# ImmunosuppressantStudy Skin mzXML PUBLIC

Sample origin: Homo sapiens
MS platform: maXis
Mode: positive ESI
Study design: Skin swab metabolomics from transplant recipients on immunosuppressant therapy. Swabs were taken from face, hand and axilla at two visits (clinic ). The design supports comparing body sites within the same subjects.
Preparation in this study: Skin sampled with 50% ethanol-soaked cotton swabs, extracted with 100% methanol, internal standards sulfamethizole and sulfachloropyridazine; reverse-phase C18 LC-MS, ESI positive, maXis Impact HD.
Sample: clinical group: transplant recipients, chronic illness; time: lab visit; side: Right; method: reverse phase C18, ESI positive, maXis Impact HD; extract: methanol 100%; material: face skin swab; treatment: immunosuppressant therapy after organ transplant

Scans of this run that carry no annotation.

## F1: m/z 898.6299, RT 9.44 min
311.2948 100
309.2797 89
312.2986 35
310.2827 21
898.6312 12
133.0860 8
325.2729 6
265.2516 6
377.2171 5
333.1890 4
177.1114 4
117.0920 4
393.2113 4
291.2689 4
326.2778 4
335.2943 3
121.1010 3
328.2954 3
89.0596 3
421.2348 3
659.4749 3

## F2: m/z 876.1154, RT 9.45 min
311.2951 100
309.2798 75
312.2980 23
310.2820 20
325.2756 9
876.1144 5
873.6207 4
265.2560 4
313.2986 4
133.0868 3

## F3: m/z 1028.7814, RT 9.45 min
227.2010 100
283.2643 88
311.2954 51
199.1703 33
255.2333 24
1028.7754 23
228.2059 13
312.2977 13
200.1729 11
284.2668 8
133.0859 7
309.2778 5
1025.6735 5
359.2795 4
115.0739 4
952.1536 4
792.5979 3
256.2397 3

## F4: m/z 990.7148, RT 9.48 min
990.7152 100
283.2626 11
227.2011 9
284.2685 6
255.2339 5
228.2036 5
986.7572 3
229.2069 3
309.2778 3
285.2695 3
988.6848 3
256.2357 3
311.2989 3
199.1697 2
959.6401 2
313.2988 2
987.7231 2
312.2922 2
257.2390 2
986.6932 2
989.1671 2
792.5844 1

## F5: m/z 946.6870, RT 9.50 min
946.6887 100
227.2007 6
284.2664 5
255.2315 5
283.2646 4
256.2372 3
228.2050 3
311.2955 2
942.7291 2
943.7385 2
285.2679 1
943.6480 1
309.2778 1
229.2097 1
944.7403 1
257.2372 1

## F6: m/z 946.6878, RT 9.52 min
946.6879 100
227.1996 7
284.2651 7
283.2637 6
311.2925 4
312.3002 4
228.2056 3
943.7194 3
199.1673 3
255.2346 3
944.6724 2
943.6644 2
133.0846 2
285.2738 2
200.1747 2
256.2391 2
942.6937 2
163.0768 1
309.2792 1
314.3056 1
629.4728 1
147.0494 1

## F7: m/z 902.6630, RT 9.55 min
902.6625 100
227.2013 5
283.2650 4
284.2679 4
228.2045 4
255.2322 2
256.2362 2
311.2945 2
285.2698 1
899.7003 1
898.7068 1
229.2079 1

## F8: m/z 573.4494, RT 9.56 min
233.1156 100
573.4476 86
227.2016 38
263.1635 30
571.4305 23
234.1190 15
261.1511 14
124.0872 13
235.1326 12
291.1958 11
107.0840 10
175.1160 9
289.1796 9
288.1597 9
501.3517 8
570.4261 8
274.1417 8
175.1450 8
527.3533 8
168.0498 7
519.3280 7
262.1461 7

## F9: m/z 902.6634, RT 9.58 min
902.6625 100
311.2966 10
899.6268 9
900.6531 9
200.1753 8
900.6978 8
133.0859 7
899.7133 6
310.2839 6
199.1673 5
284.2664 5
309.2791 5
166.1320 5
312.2957 4
283.2605 4
255.2331 4
785.5683 3
614.4155 3
165.0915 3
900.4780 3
207.1011 3
616.4162 3

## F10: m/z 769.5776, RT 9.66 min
769.5786 100
283.2637 3
255.2326 3
227.2008 3
284.2673 3
228.2045 2
256.2353 2
485.2867 2
309.2784 1
285.2689 1
767.5898 1
229.2063 1
767.5402 1
486.2899 1

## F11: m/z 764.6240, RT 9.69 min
227.2016 100
283.2644 99
255.2325 50
284.2670 19
228.2043 14
256.2357 11
311.2943 10
199.1701 8
764.6211 7

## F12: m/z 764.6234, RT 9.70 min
283.2640 100
227.2013 84
199.1695 37
311.2947 37
255.2326 36
228.2040 15
284.2675 14
312.2983 12
764.6223 10
256.2352 7
200.1714 6
309.2779 5
